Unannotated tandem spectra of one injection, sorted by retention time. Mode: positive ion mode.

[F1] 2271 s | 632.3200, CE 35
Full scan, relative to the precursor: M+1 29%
m/z (Th)	rel_int
370.1912	0.073
388.2582	0.051
455.2722	0.102
456.2239	0.053
466.3121	0.073
473.2344	0.048
483.2421	1.000
484.1843	0.345
501.2838	0.648
596.2754	0.083
597.3162	0.078
613.3203	0.069
614.3389	0.245
615.3279	0.062

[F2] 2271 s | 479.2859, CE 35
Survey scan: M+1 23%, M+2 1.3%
m/z (Th)	rel_int
135.9459	0.047
137.0454	0.026
227.0993	0.141
228.1517	0.105
232.2339	0.027
253.0888	1.000
254.1583	0.799
315.1808	0.024
345.2248	0.038
346.1985	0.118
349.2423	0.032
365.3110	0.027
391.2660	0.535
462.3491	0.180

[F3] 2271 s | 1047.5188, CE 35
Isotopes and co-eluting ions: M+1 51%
m/z (Th)	rel_int
539.3231	0.154
651.4100	0.096
668.2960	0.372
686.3567	0.505
718.3927	0.093
764.1907	0.128
781.4145	0.592
799.4740	0.840
805.4657	0.212
815.4523	0.130
892.5271	0.103
910.5376	0.485
928.4399	1.000
1029.5619	0.878

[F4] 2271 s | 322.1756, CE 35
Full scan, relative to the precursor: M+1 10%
m/z (Th)	rel_int
120.1021	0.175
149.1003	0.046
157.0995	0.143
165.9945	1.000
204.9789	0.195
223.0251	0.054
225.2305	0.074
248.2057	0.158
259.2768	0.055
263.0881	0.050
277.2641	0.260
304.1941	0.320
305.3008	0.328
312.7378	0.173

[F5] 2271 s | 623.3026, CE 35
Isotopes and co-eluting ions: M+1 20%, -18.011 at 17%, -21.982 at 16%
m/z (Th)	rel_int
262.0865	0.044
347.1365	0.093
373.1540	0.041
375.1166	0.165
458.1490	0.055
459.2529	0.032
476.3373	0.078
486.1796	0.089
504.3233	0.767
587.3085	0.061
604.5148	0.128
605.3217	1.000
606.1335	0.046
614.1019	0.046

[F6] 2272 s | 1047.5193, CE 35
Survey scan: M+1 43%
m/z (Th)	rel_int
522.1162	0.166
539.1740	0.261
555.3115	0.198
668.3777	0.553
686.4069	0.462
763.5109	0.190
781.4404	0.675
799.3208	0.997
805.4211	0.279
815.5012	0.179
910.4265	0.611
928.3539	1.000
1011.3585	0.152
1029.5127	0.928

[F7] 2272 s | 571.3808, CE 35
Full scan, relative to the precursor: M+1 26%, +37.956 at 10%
m/z (Th)	rel_int
227.0837	0.071
244.1329	0.088
245.1061	0.061
246.1399	0.179
312.0688	0.067
326.1073	0.319
345.2940	0.120
354.2236	0.325
397.2056	0.248
425.2414	1.000
552.6706	0.107
553.3263	0.143
554.3237	0.049
561.7249	0.053

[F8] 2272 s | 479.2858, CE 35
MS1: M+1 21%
m/z (Th)	rel_int
227.0069	0.148
228.0641	0.118
253.0849	1.000
254.1429	0.821
279.2421	0.044
346.3586	0.049
357.3926	0.044
390.2492	0.090
391.2510	0.414
462.3543	0.209
463.2628	0.044
465.0282	0.047
468.8753	0.055
471.1300	0.196

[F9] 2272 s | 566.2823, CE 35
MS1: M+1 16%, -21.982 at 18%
m/z (Th)	rel_int
249.0285	0.029
318.0927	0.030
362.2101	0.024
391.4003	0.037
403.2191	0.024
419.2184	0.049
447.2645	0.339
499.9464	0.047
508.7733	0.027
530.3354	0.032
548.2325	1.000
549.4072	0.023
556.2249	0.041
557.0953	0.038

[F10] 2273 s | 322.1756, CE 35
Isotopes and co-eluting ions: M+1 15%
m/z (Th)	rel_int
119.9892	0.079
156.9594	0.337
166.0785	1.000
173.1098	0.023
204.9795	0.486
223.0738	0.300
225.0995	0.038
258.9723	0.055
267.1977	0.030
277.2295	0.313
294.1966	0.038
297.1366	0.022
304.0724	0.304
305.2480	0.059

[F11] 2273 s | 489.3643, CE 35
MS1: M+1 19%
m/z (Th)	rel_int
338.3348	0.285
351.4325	0.306
358.1985	0.255
372.3482	1.000
374.2195	0.306
376.2341	0.593
406.4151	0.307
423.8894	0.261
443.1409	0.220
447.4682	0.287
454.0695	0.243
459.6521	0.221
471.3522	0.490
480.0028	0.615

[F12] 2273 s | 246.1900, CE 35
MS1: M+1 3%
m/z (Th)	rel_int
85.9065	1.000
86.9633	0.586
131.9893	0.182
133.0689	0.285
166.2165	0.032
199.1951	0.111
200.1180	0.765
217.8299	0.032
228.0258	0.971

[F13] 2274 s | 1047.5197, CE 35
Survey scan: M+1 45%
m/z (Th)	rel_int
539.3965	0.207
650.2985	0.120
652.3432	0.122
668.4620	0.353
686.3422	0.418
763.4578	0.146
781.3322	0.644
799.4265	0.979
805.4626	0.266
815.4612	0.158
892.4944	0.112
910.5811	0.521
928.5177	1.000
1029.4500	0.848

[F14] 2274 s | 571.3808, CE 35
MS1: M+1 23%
m/z (Th)	rel_int
227.1190	0.048
244.1892	0.069
245.2578	0.047
246.2061	0.167
255.0503	0.074
312.0897	0.052
326.0869	0.302
345.1745	0.081
354.1849	0.364
355.3215	0.097
397.2239	0.263
425.2250	1.000
552.5637	0.048
553.3068	0.095

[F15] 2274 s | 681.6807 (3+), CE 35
m/z (Th)	rel_int
851.8294	0.054
900.3154	0.108
909.3062	1.000
910.1124	0.105
1862.9540	0.047
1931.0310	0.071
1947.4528	0.059
1958.6389	0.327
1969.0065	0.056
1978.8323	0.173
1984.8328	0.042
1990.0598	0.050
1995.0125	0.086
1999.7721	0.043

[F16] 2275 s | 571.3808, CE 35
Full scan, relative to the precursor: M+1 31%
m/z (Th)	rel_int
227.1340	0.059
244.1818	0.075
246.1736	0.183
255.0569	0.093
312.2203	0.056
326.1154	0.268
344.4176	0.055
345.2291	0.098
354.1920	0.492
355.1989	0.136
397.2250	0.273
425.2088	1.000
552.4453	0.045
553.3289	0.114

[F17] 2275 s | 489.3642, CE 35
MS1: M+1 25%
m/z (Th)	rel_int
315.0167	0.245
358.2212	0.658
374.1898	0.701
376.2617	0.314
415.3898	0.622
418.1165	0.265
432.3964	0.350
435.6710	0.435
440.4739	0.315
447.1648	0.209
453.4963	0.330
455.4615	0.310
471.2719	1.000
480.0329	0.495

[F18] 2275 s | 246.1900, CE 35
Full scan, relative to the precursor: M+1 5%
m/z (Th)	rel_int
86.0227	0.916
87.0646	0.564
132.0536	0.162
133.0628	0.153
200.1613	1.000
217.7516	0.085
226.9627	0.080
228.0636	0.701
228.8371	0.032

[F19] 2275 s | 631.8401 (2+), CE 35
m/z (Th)	rel_int
299.0916	0.146
367.3297	0.051
384.2518	0.095
412.1696	0.151
426.3836	0.041
483.2177	0.228
484.2181	0.054
501.3431	0.133
614.3493	0.083
622.9427	0.062
851.4557	1.000
852.5828	0.223
964.4829	0.094
1035.6381	0.079

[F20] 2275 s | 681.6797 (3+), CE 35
m/z (Th)	rel_int
644.5608	0.029
851.7321	0.059
900.0433	0.047
900.6508	0.078
909.3940	1.000
965.7544	0.039
1609.0701	0.043
1852.6276	0.063
1923.0719	0.028
1933.0627	0.031
1955.2679	0.119
1987.8468	0.190
1989.0656	0.035
1999.7253	0.065

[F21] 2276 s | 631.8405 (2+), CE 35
m/z (Th)	rel_int
228.1708	0.030
299.1090	0.182
367.1500	0.058
384.2756	0.085
395.3295	0.028
412.2488	0.142
483.3433	0.123
484.2051	0.039
501.3683	0.080
614.3877	0.077
851.4692	1.000
852.4907	0.177
964.5784	0.075
1035.5220	0.082

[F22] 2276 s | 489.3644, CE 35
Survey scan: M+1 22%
m/z (Th)	rel_int
244.0035	0.379
285.0715	0.312
286.2507	0.534
357.6537	1.000
370.2858	0.519
372.2594	0.787
374.3741	0.929
417.9037	0.393
432.0653	0.531
462.0737	0.322
467.4274	0.457
471.2145	0.902
474.9328	0.425
480.3096	0.510

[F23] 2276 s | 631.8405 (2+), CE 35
m/z (Th)	rel_int
299.0843	0.201
367.1049	0.070
384.2346	0.097
412.1757	0.172
483.2370	0.184
484.2640	0.052
501.3165	0.109
614.4048	0.069
851.4937	1.000
852.5629	0.414
964.5312	0.081
965.5251	0.042
1035.5496	0.077
1036.5872	0.049

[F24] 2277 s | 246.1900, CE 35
m/z (Th)	rel_int
85.9487	1.000
86.9217	0.712
132.0002	0.191
133.0188	0.141
170.9979	0.023
200.0285	0.644
228.0388	0.608
229.0833	0.054

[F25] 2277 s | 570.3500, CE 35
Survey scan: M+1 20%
m/z (Th)	rel_int
217.1583	0.054
227.1679	0.028
244.1160	0.293
245.1249	0.028
255.0713	0.192
316.1710	0.064
343.1509	0.076
344.1861	0.053
354.1695	1.000
511.9113	0.071
552.2882	0.051
561.1329	0.029

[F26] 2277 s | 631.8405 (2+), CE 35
m/z (Th)	rel_int
228.0040	0.035
299.2043	0.166
367.3557	0.039
384.2264	0.087
395.1890	0.034
412.2069	0.152
426.3936	0.030
483.4143	0.065
614.5191	0.060
622.9067	0.029
851.5109	1.000
852.5524	0.187
964.5424	0.080
1035.6212	0.076

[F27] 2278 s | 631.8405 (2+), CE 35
m/z (Th)	rel_int
228.0450	0.037
299.1049	0.193
367.2673	0.057
384.2086	0.104
412.1989	0.187
483.2504	0.104
501.2978	0.065
614.5765	0.062
623.1066	0.060
851.5031	1.000
852.4680	0.369
964.5208	0.090
1035.5276	0.089
1036.7281	0.044

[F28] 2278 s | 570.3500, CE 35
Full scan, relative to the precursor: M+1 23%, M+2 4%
m/z (Th)	rel_int
217.1580	0.046
227.1171	0.043
244.0873	0.308
245.1695	0.021
255.0735	0.205
316.2402	0.058
336.2231	0.022
343.2953	0.054
344.2845	0.033
354.2027	1.000
511.9747	0.074
552.3282	0.052

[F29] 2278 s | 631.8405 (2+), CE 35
m/z (Th)	rel_int
299.0953	0.211
384.1984	0.094
395.1674	0.050
412.1790	0.188
483.2717	0.118
501.3500	0.070
614.3853	0.050
623.1616	0.092
851.4659	1.000
852.5015	0.565
853.5458	0.131
964.5718	0.073
1035.5483	0.092
1036.5188	0.052

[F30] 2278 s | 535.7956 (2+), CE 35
m/z (Th)	rel_int
217.1113	0.123
427.7507	0.052
476.3472	0.020
526.8752	0.063
684.4617	0.035
755.4301	0.046
854.5236	1.000
855.5838	0.052

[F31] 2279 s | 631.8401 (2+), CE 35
m/z (Th)	rel_int
228.0614	0.042
299.1313	0.200
367.3030	0.039
384.2003	0.088
412.1691	0.187
483.2480	0.067
501.2616	0.044
614.3876	0.046
623.0796	0.051
851.4619	1.000
852.4881	0.390
964.5273	0.095
1035.5507	0.091
1036.6272	0.042

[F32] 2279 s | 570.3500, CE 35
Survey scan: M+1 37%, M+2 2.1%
m/z (Th)	rel_int
217.1648	0.043
227.1313	0.029
244.1139	0.279
245.1268	0.033
255.1028	0.193
316.1518	0.059
336.1102	0.023
343.2093	0.041
344.2412	0.032
354.2665	1.000
511.7534	0.023
512.3906	0.022
552.2009	0.055

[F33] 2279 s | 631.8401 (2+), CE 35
m/z (Th)	rel_int
299.1224	0.205
367.2156	0.054
384.2187	0.102
412.2079	0.207
413.2117	0.049
483.2782	0.066
623.1883	0.097
851.5144	1.000
852.4630	0.532
853.4553	0.127
964.4813	0.110
965.5607	0.055
1035.5227	0.081
1036.5344	0.055

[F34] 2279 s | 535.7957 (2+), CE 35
m/z (Th)	rel_int
217.0756	0.138
280.2978	0.020
427.8560	0.067
476.3016	0.021
526.7878	0.057
755.5137	0.047
854.5436	1.000
855.4744	0.041

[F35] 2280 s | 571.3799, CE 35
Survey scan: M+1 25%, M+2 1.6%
m/z (Th)	rel_int
246.1098	0.190
262.1636	0.100
326.1216	0.232
327.1490	0.050
345.3228	0.136
354.1729	0.124
355.2144	0.254
391.2190	0.191
397.2126	0.186
398.2858	0.075
425.1818	1.000
426.2805	0.240
553.2945	0.072
554.3671	0.088

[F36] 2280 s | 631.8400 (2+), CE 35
m/z (Th)	rel_int
299.1487	0.190
384.2225	0.083
412.1929	0.171
413.1740	0.042
483.2146	0.044
614.3675	0.045
623.2031	0.072
851.5042	1.000
852.4990	0.523
853.5161	0.111
964.4731	0.096
965.6092	0.055
1035.5302	0.083
1036.5847	0.057

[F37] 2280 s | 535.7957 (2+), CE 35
m/z (Th)	rel_int
217.1190	0.124
427.7869	0.053
429.1497	0.024
476.3917	0.026
526.8264	0.065
684.5368	0.021
755.4032	0.060
854.5399	1.000
855.6150	0.041

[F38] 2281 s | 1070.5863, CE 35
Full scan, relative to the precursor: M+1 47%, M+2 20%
m/z (Th)	rel_int
441.1914	0.142
458.2465	1.000
738.5184	0.230
755.5634	0.267
809.6041	0.174
826.5839	0.505
837.5364	0.314
854.5471	0.800
969.6217	0.304
991.7212	0.146
1008.6744	0.949
1026.7123	0.193
1052.6533	0.674
1053.7042	0.980

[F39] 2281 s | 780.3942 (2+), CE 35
m/z (Th)	rel_int
235.0610	0.062
476.1473	0.123
542.8553	0.454
599.9665	0.332
649.5034	0.291
706.3471	0.095
714.8726	0.155
762.6483	0.170
763.5703	0.072
872.5973	0.066
987.6965	0.069
1084.6460	1.000
1085.6572	0.073
1198.6812	0.282

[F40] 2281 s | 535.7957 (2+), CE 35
m/z (Th)	rel_int
217.0782	0.172
427.9070	0.064
527.0130	0.101
684.4923	0.023
755.5197	0.048
854.5270	1.000
855.5620	0.365

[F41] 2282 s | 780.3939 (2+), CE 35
m/z (Th)	rel_int
263.0757	0.067
476.2725	0.121
542.8954	0.330
599.8558	0.208
649.3417	0.177
706.3677	0.059
715.0083	0.143
762.5774	0.078
763.5876	0.103
872.5878	0.102
987.5765	0.061
1084.5845	1.000
1198.7152	0.255
1297.7257	0.095

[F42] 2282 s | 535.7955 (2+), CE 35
m/z (Th)	rel_int
217.1665	0.153
427.7756	0.043
526.8277	0.062
527.4898	0.030
684.5037	0.025
755.4545	0.051
756.5392	0.023
854.5381	1.000
855.5355	0.381

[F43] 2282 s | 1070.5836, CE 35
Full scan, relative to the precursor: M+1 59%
m/z (Th)	rel_int
441.2643	0.160
458.3396	0.830
738.5779	0.207
755.6028	0.327
809.5127	0.082
826.5997	0.412
837.5167	0.267
854.5055	0.733
969.6763	0.325
991.6541	0.151
1008.6472	1.000
1026.6929	0.260
1052.6354	0.525
1053.6270	0.954

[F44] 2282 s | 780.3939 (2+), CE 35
m/z (Th)	rel_int
476.2662	0.121
542.9788	0.447
600.0527	0.348
649.5276	0.288
706.5203	0.120
714.9423	0.158
763.5118	0.125
872.5110	0.111
987.5443	0.114
1084.6344	1.000
1085.6073	0.394
1198.6533	0.217
1199.6196	0.132
1297.5762	0.079

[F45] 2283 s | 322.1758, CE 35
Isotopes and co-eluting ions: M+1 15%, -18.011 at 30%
m/z (Th)	rel_int
120.0314	0.044
165.9129	0.051
174.9932	0.067
176.9776	0.027
190.0791	0.021
204.9564	1.000
223.0314	0.034
225.1523	0.026
259.0358	0.061
262.9249	0.021
275.9171	0.023
277.2607	0.164
304.1362	0.245
305.2406	0.078

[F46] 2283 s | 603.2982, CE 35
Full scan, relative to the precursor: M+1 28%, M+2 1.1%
m/z (Th)	rel_int
229.1267	0.040
246.1410	0.072
357.1522	0.065
358.2440	0.071
375.1837	0.133
455.2886	0.042
472.2097	0.258
473.2364	0.082
540.0430	0.038
557.4252	0.043
558.3240	0.171
568.1265	0.178
585.3052	0.448
586.2265	1.000

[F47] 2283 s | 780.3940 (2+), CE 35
m/z (Th)	rel_int
476.2349	0.115
542.9321	0.268
591.0012	0.061
599.9124	0.289
649.4291	0.247
688.2798	0.067
706.3087	0.067
714.9236	0.166
758.4230	0.088
763.3475	0.088
872.6070	0.108
987.6558	0.060
1084.6212	1.000
1198.6360	0.309

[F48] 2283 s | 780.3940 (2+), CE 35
m/z (Th)	rel_int
476.2399	0.108
542.8785	0.213
543.5094	0.114
599.8098	0.249
600.4479	0.121
649.6371	0.249
714.9898	0.191
763.5965	0.160
771.7015	0.098
872.5676	0.082
1084.6239	1.000
1085.6343	0.454
1198.6331	0.293
1199.6506	0.113

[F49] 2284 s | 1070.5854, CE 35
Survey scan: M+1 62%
m/z (Th)	rel_int
441.2923	0.165
458.2206	0.871
738.4636	0.238
755.4496	0.336
809.6227	0.165
826.5522	0.360
837.6047	0.289
854.5308	0.718
951.6848	0.106
969.5841	0.383
1008.6531	0.914
1026.6194	0.280
1052.6248	0.623
1053.6292	1.000

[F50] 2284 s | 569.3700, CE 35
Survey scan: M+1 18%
m/z (Th)	rel_int
227.0237	0.060
244.0974	1.000
343.3060	0.166
423.3081	0.029
454.7520	0.040
455.4796	0.024
462.4149	0.025
476.8974	0.026
502.7026	0.032
511.5131	0.260
550.4034	0.050
551.3829	0.050
560.0906	0.031

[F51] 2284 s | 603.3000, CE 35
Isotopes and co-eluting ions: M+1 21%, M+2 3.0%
m/z (Th)	rel_int
228.9709	0.035
246.2085	0.051
357.1713	0.065
358.1465	0.078
375.2739	0.113
455.2886	0.038
472.1876	0.263
473.2279	0.083
540.2704	0.039
558.2396	0.138
568.2476	0.171
584.6953	0.042
585.3378	0.326
586.2666	1.000

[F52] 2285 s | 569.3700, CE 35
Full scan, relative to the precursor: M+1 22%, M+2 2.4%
m/z (Th)	rel_int
227.1097	0.053
244.0761	1.000
343.1688	0.183
423.2322	0.027
454.7582	0.044
497.3656	0.027
511.5547	0.154
512.5422	0.025
550.3493	0.063
551.4630	0.032
559.9285	0.030

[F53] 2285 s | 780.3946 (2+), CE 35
m/z (Th)	rel_int
476.1647	0.102
543.0635	0.481
600.0524	0.360
649.5786	0.314
715.1274	0.282
758.5569	0.114
762.7106	0.101
763.3940	0.111
872.5703	0.115
987.5515	0.088
1084.5981	1.000
1085.6399	0.445
1198.6423	0.291
1199.6934	0.141

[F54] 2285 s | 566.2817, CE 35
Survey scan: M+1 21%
m/z (Th)	rel_int
231.1411	0.032
249.1060	0.028
318.1995	0.041
362.2903	0.039
419.2632	0.042
447.1738	0.368
548.2856	1.000

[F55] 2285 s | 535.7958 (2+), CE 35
m/z (Th)	rel_int
217.1039	0.159
427.7567	0.064
476.4843	0.022
526.8538	0.080
527.5707	0.023
684.6019	0.023
755.4863	0.068
756.4487	0.021
854.5641	1.000
855.5212	0.396

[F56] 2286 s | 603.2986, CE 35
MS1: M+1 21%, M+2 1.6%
m/z (Th)	rel_int
228.9042	0.068
246.1779	0.056
357.1649	0.073
358.1510	0.096
375.2513	0.123
472.2286	0.297
473.2056	0.093
557.3489	0.042
558.3242	0.153
567.6902	0.063
568.3132	0.173
584.6292	0.046
585.3444	0.427
586.2607	1.000

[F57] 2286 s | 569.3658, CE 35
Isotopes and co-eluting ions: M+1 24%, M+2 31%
m/z (Th)	rel_int
227.2534	0.022
244.1250	1.000
343.2418	0.162
511.4753	0.125
550.3432	0.057
551.3652	0.037
560.0387	0.040

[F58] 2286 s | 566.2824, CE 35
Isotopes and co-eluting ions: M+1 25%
m/z (Th)	rel_int
249.0999	0.033
318.1778	0.031
362.2314	0.025
419.2527	0.029
447.2516	0.365
548.2691	1.000

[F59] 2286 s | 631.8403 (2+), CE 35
m/z (Th)	rel_int
299.1299	0.282
300.1668	0.123
384.2016	0.100
385.2570	0.082
412.2163	0.205
413.1567	0.120
615.3571	0.103
851.6409	0.410
852.6147	0.899
853.5197	1.000
854.5469	0.169
966.5671	0.138
1036.7729	0.072
1037.5989	0.120

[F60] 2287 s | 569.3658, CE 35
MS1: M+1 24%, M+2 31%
m/z (Th)	rel_int
217.1098	0.065
244.1112	0.176
245.1934	0.127
246.2000	0.056
255.0922	0.222
316.1947	0.060
326.0256	0.084
344.2553	0.049
354.1851	1.000
355.3002	0.196
397.2145	0.071
425.3193	0.204
552.1880	0.047
553.3151	0.054

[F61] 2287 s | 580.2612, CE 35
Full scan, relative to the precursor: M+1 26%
m/z (Th)	rel_int
243.0609	0.065
277.1097	0.071
302.1243	0.182
403.1519	0.234
415.2387	0.097
421.1195	0.143
431.2299	0.438
433.1826	0.139
449.1724	1.000
464.3733	0.146
467.1508	0.070
534.4061	0.111
544.2761	0.073
562.3265	0.309

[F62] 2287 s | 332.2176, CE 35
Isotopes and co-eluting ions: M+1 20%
m/z (Th)	rel_int
173.0867	0.158
187.9978	0.040
200.9434	1.000
205.1628	0.060
314.1161	0.058
314.8842	0.029
322.9916	0.180
324.3718	0.038

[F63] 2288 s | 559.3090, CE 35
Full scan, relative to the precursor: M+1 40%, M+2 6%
m/z (Th)	rel_int
227.9883	0.145
242.9860	0.094
323.2385	0.029
332.2015	0.288
341.1942	0.629
427.4277	0.058
439.3275	0.030
442.3845	0.054
453.3437	0.047
470.2915	1.000
540.3154	0.060
541.2654	0.167
542.1347	0.050
547.0424	0.134

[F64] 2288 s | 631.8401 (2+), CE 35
m/z (Th)	rel_int
299.0612	0.211
300.0323	0.127
384.1639	0.092
412.1375	0.160
413.2208	0.141
615.4548	0.127
623.9324	0.073
851.4555	0.303
852.4699	0.871
853.4802	1.000
854.5419	0.196
966.6765	0.105
1036.3749	0.077
1037.5913	0.116

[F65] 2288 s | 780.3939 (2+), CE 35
m/z (Th)	rel_int
542.8721	0.313
543.4956	0.227
600.0696	0.452
649.6827	0.425
714.9141	0.175
715.6937	0.252
763.3807	0.152
771.8418	0.127
872.5276	0.120
1084.6260	1.000
1085.5905	0.720
1086.7092	0.144
1198.6997	0.292
1199.6938	0.236

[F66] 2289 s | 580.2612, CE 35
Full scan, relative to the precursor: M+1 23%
m/z (Th)	rel_int
302.0673	0.205
320.1829	0.072
385.2142	0.087
403.2205	0.250
415.3501	0.101
421.2570	0.216
431.1558	0.429
433.2151	0.138
449.1790	1.000
464.3929	0.109
467.1215	0.129
534.2179	0.074
544.1960	0.062
562.3271	0.292

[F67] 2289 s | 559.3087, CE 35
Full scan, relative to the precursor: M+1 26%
m/z (Th)	rel_int
200.0391	0.034
215.0635	0.026
228.0343	0.121
243.1329	0.078
313.0413	0.036
332.2478	0.242
341.2785	0.506
442.2822	0.043
453.2114	0.044
470.2739	1.000
540.6157	0.053
541.3047	0.131
542.2280	0.046
546.8896	0.097

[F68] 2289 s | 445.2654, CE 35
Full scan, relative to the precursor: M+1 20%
m/z (Th)	rel_int
217.1619	0.247
229.1116	0.109
243.0897	0.127
247.1295	0.368
269.1766	0.120
297.1884	0.210
313.3044	0.102
314.2113	0.340
328.1859	1.000
399.4311	0.160
409.2593	0.215
426.1800	0.096
427.2608	0.757
436.0374	0.192

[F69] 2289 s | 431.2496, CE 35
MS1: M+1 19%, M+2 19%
m/z (Th)	rel_int
171.0548	0.198
187.0629	0.042
197.0868	0.038
227.0531	0.225
243.1518	0.496
261.1488	0.373
272.1040	0.056
299.2674	0.105
300.1027	1.000
318.2559	0.181
334.1956	0.054
385.2078	0.159
413.2065	0.705
421.7160	0.090

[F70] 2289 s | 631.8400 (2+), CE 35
m/z (Th)	rel_int
299.1182	0.190
300.1099	0.111
384.2588	0.089
412.1949	0.177
413.2040	0.126
414.3206	0.065
615.3852	0.098
624.0322	0.098
851.6902	0.358
852.5322	0.694
853.5021	1.000
854.5659	0.154
966.6075	0.111
1037.6052	0.107

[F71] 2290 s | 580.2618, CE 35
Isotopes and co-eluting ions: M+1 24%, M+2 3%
m/z (Th)	rel_int
302.1278	0.151
385.1323	0.075
403.2400	0.201
415.3818	0.058
421.2601	0.126
431.1945	0.361
433.3540	0.116
449.2802	1.000
464.3156	0.063
467.4001	0.074
534.2917	0.100
544.3497	0.079
561.7066	0.055
562.3328	0.205

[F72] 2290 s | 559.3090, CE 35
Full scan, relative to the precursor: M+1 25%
m/z (Th)	rel_int
228.0820	0.123
243.1207	0.119
332.2016	0.193
341.2037	0.539
427.5092	0.038
442.2867	0.030
452.3529	0.031
453.2723	0.050
470.2067	1.000
524.3407	0.038
540.4471	0.029
541.3484	0.157
542.3336	0.037
546.9404	0.042

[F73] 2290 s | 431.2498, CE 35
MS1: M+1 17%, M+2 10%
m/z (Th)	rel_int
171.0116	0.170
197.1058	0.026
199.1058	0.023
227.0261	0.090
243.1824	0.476
261.0620	0.381
272.3031	0.038
300.1112	1.000
318.1404	0.116
334.2284	0.030
385.2373	0.153
395.3887	0.021
413.2022	0.775
421.9754	0.062

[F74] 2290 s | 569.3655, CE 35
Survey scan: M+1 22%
m/z (Th)	rel_int
227.1111	0.033
244.1088	1.000
245.2023	0.099
255.0930	0.028
343.3073	0.169
344.3276	0.026
354.2993	0.162
511.8508	0.027

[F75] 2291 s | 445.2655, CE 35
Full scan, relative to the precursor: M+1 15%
m/z (Th)	rel_int
199.0551	0.267
217.2635	0.310
243.2029	0.230
247.1258	0.565
269.2782	0.237
279.1090	0.300
297.2452	0.635
314.1687	0.689
328.1612	1.000
383.4619	0.251
409.2661	0.305
426.7728	0.512
427.4025	0.786
435.6621	0.291

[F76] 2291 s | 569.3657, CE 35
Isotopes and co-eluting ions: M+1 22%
m/z (Th)	rel_int
227.1451	0.034
244.1158	1.000
245.1908	0.076
255.0611	0.033
343.1723	0.170
344.2751	0.021
354.2422	0.137
511.9188	0.024
552.3029	0.021

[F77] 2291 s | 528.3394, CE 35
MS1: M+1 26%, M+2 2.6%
m/z (Th)	rel_int
203.1017	1.000
212.9109	0.072
281.0897	0.056
298.3450	0.026
316.1913	0.510
326.1007	0.269
328.2974	0.028
397.3597	0.033
412.3158	0.043
423.2813	0.050
470.2616	0.036
509.3477	0.030
510.2169	0.133
519.5110	0.027

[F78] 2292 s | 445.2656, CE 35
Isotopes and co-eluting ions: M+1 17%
m/z (Th)	rel_int
217.1437	0.253
243.1563	0.385
247.2318	0.782
269.1652	0.236
279.1729	0.192
297.1597	0.556
313.0406	0.228
314.2180	0.592
326.3544	0.176
327.2440	0.178
328.2253	1.000
426.6671	0.251
427.3690	0.855
436.5005	0.481

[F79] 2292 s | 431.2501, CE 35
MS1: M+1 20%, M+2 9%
m/z (Th)	rel_int
171.0420	0.142
187.0828	0.037
197.1026	0.028
227.0681	0.062
242.9988	0.453
261.1051	0.295
272.1505	0.035
300.1013	1.000
318.2457	0.135
385.1448	0.100
413.1963	0.670
422.0534	0.042

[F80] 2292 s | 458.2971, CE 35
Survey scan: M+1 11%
m/z (Th)	rel_int
197.0783	0.042
199.0565	0.193
242.1718	0.439
243.0908	0.380
260.1736	0.919
277.2234	0.133
327.2195	1.000
342.0685	0.166
359.0082	0.042
400.6588	0.040
412.3076	0.106
439.2261	0.057
440.2799	0.438
441.2789	0.056

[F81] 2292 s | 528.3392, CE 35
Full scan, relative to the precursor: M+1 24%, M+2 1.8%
m/z (Th)	rel_int
203.0750	1.000
211.1198	0.021
213.0726	0.087
215.1282	0.022
277.1255	0.021
281.2159	0.030
316.1743	0.487
326.1313	0.224
328.3748	0.035
413.1904	0.022
423.3923	0.056
470.0407	0.030
510.2150	0.099
518.8160	0.029

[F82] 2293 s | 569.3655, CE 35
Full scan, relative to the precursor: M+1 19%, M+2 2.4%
m/z (Th)	rel_int
227.1682	0.033
244.1247	1.000
245.0907	0.081
255.1582	0.028
343.1773	0.206
344.1975	0.022
354.3080	0.098

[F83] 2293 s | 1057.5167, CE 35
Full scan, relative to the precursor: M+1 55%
m/z (Th)	rel_int
484.3403	0.290
752.3971	0.229
753.4283	0.209
770.4982	0.181
834.6206	0.236
835.5087	0.290
851.4292	0.666
852.3682	0.755
869.4849	1.000
905.5841	0.176
922.4591	0.390
923.5244	0.516
940.4539	0.789
1039.4158	0.555

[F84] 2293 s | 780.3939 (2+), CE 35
m/z (Th)	rel_int
543.1030	0.466
600.1320	0.492
649.4111	0.218
650.1252	0.234
706.3483	0.173
714.8926	0.241
715.5551	0.330
763.7402	0.195
771.8868	0.169
1084.5895	1.000
1085.5968	0.789
1086.5793	0.227
1198.6733	0.381
1199.6405	0.370

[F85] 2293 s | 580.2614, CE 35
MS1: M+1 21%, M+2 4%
m/z (Th)	rel_int
302.1829	0.125
385.1397	0.075
403.2023	0.157
404.1940	0.058
415.3031	0.070
421.2919	0.144
431.1635	0.345
432.2224	0.102
433.2980	0.089
449.1611	1.000
450.2892	0.211
467.4349	0.087
534.2652	0.096
562.2343	0.243

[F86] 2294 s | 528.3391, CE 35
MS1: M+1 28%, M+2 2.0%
m/z (Th)	rel_int
185.0566	0.030
203.0666	1.000
213.0634	0.058
281.2360	0.036
316.2573	0.493
326.1752	0.195
423.3277	0.070
510.2162	0.098
519.0325	0.033

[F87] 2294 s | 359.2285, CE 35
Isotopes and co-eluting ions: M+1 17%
m/z (Th)	rel_int
200.2018	0.033
211.1019	0.059
227.0985	0.021
228.0578	1.000
246.0894	0.110
296.2011	0.032
324.0535	0.062
341.1796	0.202
342.1949	0.377

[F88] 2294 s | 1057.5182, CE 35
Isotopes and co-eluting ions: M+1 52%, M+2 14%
m/z (Th)	rel_int
484.2404	0.229
753.3701	0.183
770.3259	0.164
834.3271	0.223
835.3914	0.288
851.4441	0.620
852.3738	0.770
869.4122	1.000
905.4177	0.183
906.3904	0.202
922.4099	0.283
923.3763	0.472
940.5322	0.890
1039.4291	0.599

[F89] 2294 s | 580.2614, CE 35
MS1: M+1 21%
m/z (Th)	rel_int
243.1400	0.066
302.1277	0.138
403.2319	0.137
404.2553	0.066
421.1806	0.131
431.1652	0.368
432.1542	0.074
433.2257	0.117
449.2080	1.000
450.2297	0.186
534.2750	0.083
544.2382	0.074
562.3278	0.281
563.2277	0.068

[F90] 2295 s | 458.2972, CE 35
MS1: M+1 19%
m/z (Th)	rel_int
199.0859	0.128
226.1271	0.086
229.1984	0.147
231.1775	0.093
242.2312	0.319
243.0692	0.153
260.1810	1.000
277.1163	0.244
327.2653	0.800
340.1519	0.101
341.4102	0.112
342.2159	0.176
439.4474	0.105
440.4380	0.303

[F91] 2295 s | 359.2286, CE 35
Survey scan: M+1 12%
m/z (Th)	rel_int
200.1407	0.032
211.0593	0.068
228.0126	1.000
246.1321	0.142
296.1883	0.033
314.0992	0.020
324.0004	0.076
341.1670	0.201
342.1086	0.413

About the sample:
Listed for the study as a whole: food metagenome, blank sample
Acquired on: LTQ-FT (Thermo Fisher Scientific)
Sample: food: Natto; organism: food metagenome
Dataset: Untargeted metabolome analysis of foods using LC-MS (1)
